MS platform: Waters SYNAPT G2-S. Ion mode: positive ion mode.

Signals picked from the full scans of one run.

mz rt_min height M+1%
341.046 1.45 2.6e3 -
157.076 1.45 2.5e3 -
212.043 1.45 2.4e3 -
112.075 1.45 2.4e3 -
407.113 1.51 5.8e4 15
152.031 1.51 3.8e4 -
242.044 1.51 2.0e4 -
322.037 1.51 1.8e4 15
257.112 1.51 9.8e3 -
201.006 1.51 6.6e3 -
264.026 1.51 6.0e3 -
222.988 1.51 4.5e3 -
201.073 1.51 4.2e3 -
162.021 1.51 3.9e3 -
271.092 1.57 3.2e3 -
155.081 1.57 2.6e3 -
275.108 1.65 2.6e4 -
244.060 1.65 2.4e4 9
245.098 1.65 2.0e4 11
262.163 1.65 1.4e4 -
311.072 1.65 7.5e3 -
150.091 1.65 5.1e3 -
202.069 1.65 4.1e3 -
180.101 1.65 3.0e3 -
367.147 1.70 1.1e5 -
120.080 1.70 5.6e4 -
249.083 1.70 4.2e4 -
227.101 1.70 2.8e4 -
223.104 1.70 1.7e4 -
247.106 1.70 1.0e4 -
166.084 1.70 9.8e3 -
181.096 1.70 9.4e3 -
116.070 1.70 9.0e3 -
209.091 1.70 6.7e3 -
103.054 1.70 6.4e3 -
394.108 1.70 5.2e3 -
375.221 1.70 3.0e3 -
100.075 1.78 1.9e4 -
290.158 1.78 1.8e4 14
182.079 1.78 1.5e4 -
169.096 1.78 1.3e4 -
393.170 1.78 1.1e4 -
287.108 1.78 8.9e3 -
267.076 1.78 8.4e3 -
154.049 1.78 7.7e3 -
256.116 1.78 7.3e3 -
315.103 1.78 7.2e3 -
253.115 1.78 7.0e3 -
199.107 1.78 6.2e3 -
327.067 1.78 6.2e3 -
183.076 1.78 5.9e3 -
292.116 1.78 5.7e3 -
211.107 1.78 3.9e3 -
369.078 1.78 3.6e3 -
175.086 1.78 3.2e3 -
165.065 1.78 3.1e3 -
264.122 1.78 2.9e3 -
269.056 1.78 2.6e3 -
302.158 1.84 1.8e4 -
206.043 1.84 1.2e4 -
184.096 1.84 7.8e3 -
196.095 1.84 6.7e3 -
255.083 1.84 6.5e3 -
171.063 1.84 5.9e3 -
229.117 1.84 5.3e3 -
243.119 1.84 4.8e3 -
208.096 1.84 4.7e3 -
254.100 1.84 4.3e3 -
192.101 1.84 4.0e3 -
180.064 1.84 3.8e3 -
140.070 1.84 3.7e3 -
226.068 1.84 3.5e3 -
132.044 1.84 3.5e3 -
212.090 1.84 3.4e3 -
200.070 1.84 3.4e3 -
152.106 1.84 3.2e3 -
224.090 1.84 3.0e3 -
257.098 1.84 2.9e3 -
194.117 1.84 2.6e3 -
178.086 1.84 2.6e3 -
191.080 1.84 2.5e3 -
226.106 1.84 2.4e3 -
234.075 1.84 2.4e3 -
188.070 1.93 5.4e5 -
146.060 1.93 2.4e5 -
118.065 1.93 6.3e4 -
121.028 1.93 4.5e4 -
207.110 1.93 4.3e4 -
205.096 1.93 4.0e4 -
195.112 1.93 3.6e4 -
247.128 1.93 2.9e4 -
224.127 1.93 2.3e4 -
218.042 1.93 2.2e4 -
143.072 1.93 1.6e4 -
201.122 1.93 1.6e4 -
132.080 1.93 1.1e4 -
326.130 1.93 8.5e3 -
286.138 1.93 7.5e3 -
134.060 1.93 7.5e3 -
317.118 1.93 7.2e3 -
227.124 1.93 6.8e3 -
197.091 1.93 6.8e3 -
303.139 1.93 6.6e3 -
289.088 1.93 6.5e3 -
267.132 1.93 6.5e3 -
196.060 1.93 5.7e3 -
367.098 1.93 4.4e3 -
269.110 1.93 4.3e3 -
213.122 1.93 4.0e3 -
183.112 1.93 3.3e3 -
122.025 1.93 3.1e3 -
353.083 1.93 3.0e3 -
251.100 1.93 2.8e3 -
151.086 1.93 2.7e3 -
190.049 1.99 1.2e5 -
151.038 1.99 1.0e5 -
319.135 1.99 9.9e4 12
333.114 1.99 7.1e4 -
211.057 1.99 6.5e4 -
162.054 1.99 4.7e4 -
144.044 1.99 2.9e4 -
272.055 1.99 2.2e4 -
259.114 1.99 1.4e4 -
352.102 1.99 1.1e4 -
235.107 1.99 1.0e4 -
123.043 1.99 9.2e3 -
258.076 1.99 9.0e3 -
281.148 1.99 7.4e3 -
401.139 1.99 6.9e3 -
163.038 1.99 6.0e3 -
176.070 1.99 5.8e3 -
273.092 1.99 5.4e3 -
381.077 1.99 4.6e3 -
441.169 1.99 4.5e3 -
236.090 1.99 3.6e3 -
164.070 1.99 3.3e3 -
299.108 1.99 3.3e3 -
186.054 1.99 2.7e3 -
206.080 1.99 2.6e3 -
237.122 1.99 2.5e3 -
199.094 1.99 2.5e3 -
385.144 2.05 6.2e4 18
147.044 2.05 2.5e4 -
210.111 2.05 2.4e4 -
411.123 2.05 2.3e4 -
349.088 2.05 2.2e4 -
283.071 2.05 1.7e4 -
153.054 2.05 1.5e4 -
197.127 2.05 1.2e4 -
271.113 2.05 9.3e3 -
327.139 2.05 7.2e3 -
223.093 2.05 5.5e3 -
403.155 2.05 5.3e3 -
195.064 2.05 5.3e3 -
194.080 2.05 5.3e3 -
428.194 2.05 5.1e3 -
238.105 2.05 4.3e3 -
289.123 2.05 4.0e3 -
209.114 2.05 3.4e3 -
119.049 2.05 3.3e3 -
323.108 2.05 3.3e3 -
425.140 2.05 2.7e3 -
152.070 2.05 2.6e3 -
329.154 2.05 2.5e3 -
393.077 2.13 3.7e4 -
365.082 2.13 2.1e4 -
160.075 2.13 1.7e4 -
199.020 2.13 9.0e3 -
149.059 2.13 7.4e3 -
217.046 2.13 6.0e3 -
325.124 2.13 5.8e3 -
311.144 2.13 5.2e3 -
251.090 2.13 4.6e3 -
379.098 2.13 3.4e3 -
192.065 2.13 3.3e3 -
443.186 2.13 3.2e3 -
121.064 2.13 2.9e3 -
151.075 2.13 2.8e3 -
211.093 2.13 2.6e3 -
223.059 2.13 2.4e3 -
395.092 2.19 2.1e5 14
219.062 2.19 6.0e4 -
237.072 2.19 5.3e4 -
137.059 2.19 2.1e4 -
399.123 2.19 2.0e4 21
179.070 2.19 1.8e4 -
387.159 2.19 1.1e4 -
331.134 2.19 7.2e3 -
263.101 2.19 6.7e3 -
263.137 2.19 6.4e3 -
133.085 2.19 6.3e3 -
225.122 2.19 5.5e3 -
261.122 2.19 4.4e3 -
423.123 2.19 4.4e3 -
326.158 2.19 4.3e3 -
437.139 2.19 3.7e3 -
459.133 2.19 3.7e3 -
276.082 2.19 3.0e3 -
225.073 2.19 2.9e3 -
130.049 2.27 4.0e5 -
248.090 2.27 7.2e4 -
136.075 2.27 5.3e4 -
129.065 2.27 5.0e4 -
147.076 2.27 3.2e4 -
177.054 2.27 3.1e4 10
255.101 2.27 2.5e4 -
118.065 2.27 2.1e4 -
145.028 2.27 1.5e4 -
219.112 2.27 1.3e4 -
274.067 2.27 8.9e3 -
244.096 2.27 7.9e3 -
193.049 2.27 6.9e3 -
344.205 2.27 5.9e3 -
158.096 2.27 5.6e3 -
117.033 2.27 3.3e3 -
265.114 2.33 6.2e4 -
241.103 2.33 4.3e4 -
425.175 2.33 4.3e4 19
285.074 2.33 4.0e4 -
437.232 2.33 2.5e4 -
293.098 2.33 2.0e4 -
467.185 2.33 1.4e4 -
279.132 2.33 1.1e4 -
283.113 2.33 1.0e4 -
395.128 2.33 8.8e3 -
211.130 2.33 7.7e3 -
267.119 2.33 5.7e3 -
249.145 2.33 5.4e3 -
397.108 2.33 5.1e3 -
183.100 2.33 4.9e3 -
272.091 2.33 4.4e3 -
251.137 2.33 4.3e3 -
191.142 2.33 4.0e3 -
243.133 2.33 3.9e3 -
133.101 2.33 3.7e3 -
262.067 2.33 3.2e3 -
105.070 2.33 3.1e3 -
209.152 2.33 3.0e3 -
451.118 2.33 2.9e3 -
441.136 2.33 2.9e3 -
119.085 2.33 2.8e3 -
173.132 2.33 2.7e3 -
226.109 2.33 2.6e3 -
357.113 2.33 2.6e3 -
137.096 2.33 2.4e3 -
383.129 2.41 2.0e5 15
285.129 2.41 8.3e4 -
302.195 2.41 3.8e4 -
130.065 2.41 1.8e4 -
207.099 2.41 1.2e4 -
131.085 2.41 1.2e4 -
149.095 2.41 1.1e4 -
283.150 2.41 5.1e3 -
158.060 2.41 4.7e3 -
262.106 2.41 3.5e3 -
257.080 2.47 4.4e4 -
455.091 2.47 1.3e4 -
391.097 2.47 1.3e4 -
273.128 2.47 9.6e3 -
367.134 2.47 8.4e3 -
205.085 2.47 6.5e3 -
165.090 2.47 6.2e3 -
427.227 2.47 3.8e3 -
170.095 2.47 3.4e3 -
177.090 2.47 2.8e3 -
163.075 2.47 2.7e3 -
479.147 2.47 2.6e3 -
274.106 2.47 2.5e3 -
559.174 2.53 2.8e4 26
135.044 2.53 2.7e4 -
277.109 2.53 1.3e4 -
239.088 2.53 1.3e4 -
225.109 2.53 1.2e4 -
263.088 2.53 1.1e4 -
297.075 2.53 1.1e4 -
369.149 2.53 9.8e3 22
219.100 2.53 8.7e3 -
146.059 2.53 8.0e3 -
107.049 2.53 7.2e3 -
269.135 2.53 4.7e3 -
189.090 2.53 4.3e3 -
196.094 2.53 4.2e3 -
249.109 2.53 4.0e3 -
431.095 2.61 1.3e5 -
255.064 2.61 1.0e5 -
374.082 2.61 4.4e4 18
211.143 2.61 2.6e4 -
330.226 2.61 1.7e4 -
328.210 2.61 7.8e3 24
373.145 2.61 6.7e3 -
303.085 2.61 6.1e3 -
471.181 2.61 4.8e3 -
323.108 2.61 4.5e3 -
387.124 2.61 3.2e3 -
170.059 2.61 2.9e3 -
281.134 2.61 2.5e3 -
451.191 2.67 3.6e4 20
423.159 2.67 3.0e4 -
177.127 2.67 8.5e3 -
381.113 2.67 8.3e3 -
411.199 2.67 6.8e3 -
207.137 2.67 6.6e3 -
429.208 2.67 6.4e3 -
467.155 2.67 4.1e3 -
253.178 2.67 3.6e3 -
225.147 2.67 3.5e3 -
189.126 2.67 2.7e3 -
355.170 2.67 2.5e3 -
411.233 2.67 2.5e3 -
272.184 2.75 9.2e3 -
387.160 2.75 8.1e3 -
421.144 2.75 4.8e3 -
307.114 2.75 4.5e3 -
167.070 2.81 2.9e4 -
397.108 2.81 1.0e4 -
191.070 2.81 7.0e3 -
239.125 2.81 6.5e3 -
344.205 2.81 6.3e3 -
409.217 2.81 4.1e3 -
209.080 2.81 3.8e3 -
573.117 2.81 3.7e3 -
453.206 2.81 3.3e3 24
235.026 2.81 2.5e3 -
403.155 2.89 7.6e4 -
401.139 2.89 1.4e4 -
451.155 2.89 8.9e3 -
227.124 2.89 8.4e3 -
367.134 2.89 7.4e3 -
251.124 2.89 5.2e3 -
235.131 2.89 3.7e3 -
407.092 2.89 3.7e3 -
240.122 2.89 3.0e3 -
251.161 2.89 3.0e3 -
471.216 2.89 2.9e3 -
425.138 2.89 2.5e3 -
147.043 2.95 1.2e4 -
483.143 2.95 9.1e3 -
399.123 2.95 5.9e3 -
197.079 2.95 4.3e3 -
207.064 2.95 4.3e3 -
149.059 2.95 3.1e3 -
217.158 2.95 3.0e3 -
241.103 3.00 1.1e4 -
313.106 3.00 5.8e3 -
211.130 3.00 5.8e3 -
381.113 3.00 4.1e3 -
151.074 3.00 3.1e3 -
191.069 3.08 3.0e4 -
288.083 3.08 1.1e4 -
238.051 3.08 3.2e3 -
463.154 3.14 2.0e4 25
387.160 3.14 1.8e4 -
449.174 3.14 1.3e4 -
291.129 3.14 6.1e3 -
229.120 3.14 3.7e3 -
187.074 3.14 2.5e3 -
219.101 3.22 2.9e4 -
189.090 3.22 7.5e3 -
206.080 3.22 4.4e3 -
309.129 3.22 3.7e3 -
130.065 3.22 3.4e3 -
279.120 3.22 2.5e3 -
477.170 3.28 8.1e4 -
345.150 3.28 5.1e4 -
165.090 3.28 3.8e4 -
346.220 3.28 7.4e3 -
471.215 3.28 4.9e3 -
175.147 3.28 4.6e3 -
137.096 3.28 4.5e3 -
409.217 3.28 4.4e3 19
473.195 3.28 3.9e3 -
271.058 3.36 9.9e3 -
239.124 3.36 9.7e3 -
332.241 3.36 5.6e3 -
130.049 3.36 4.5e3 -
311.090 3.36 3.2e3 -
209.078 3.36 2.9e3 -
411.195 3.42 9.0e3 -
221.077 3.42 8.0e3 -
137.059 3.42 5.9e3 -
427.156 3.42 3.4e3 -
367.133 3.42 3.4e3 -
237.042 3.42 3.1e3 -
181.085 3.42 2.9e3 -
385.144 3.48 1.4e4 -
199.020 3.48 4.6e3 -
223.093 3.48 3.8e3 -
328.210 3.48 3.6e3 -
170.059 3.56 1.2e5 -
407.165 3.56 8.7e3 -
115.054 3.56 5.1e3 -
231.135 3.56 3.1e3 -
130.065 3.62 5.8e4 -
267.155 3.62 4.7e3 -
173.078 3.62 3.4e3 -
383.129 3.69 2.6e4 16
265.103 3.69 3.4e3 -
343.136 3.69 2.8e3 -
161.095 3.69 2.6e3 -
269.134 3.75 9.0e3 -
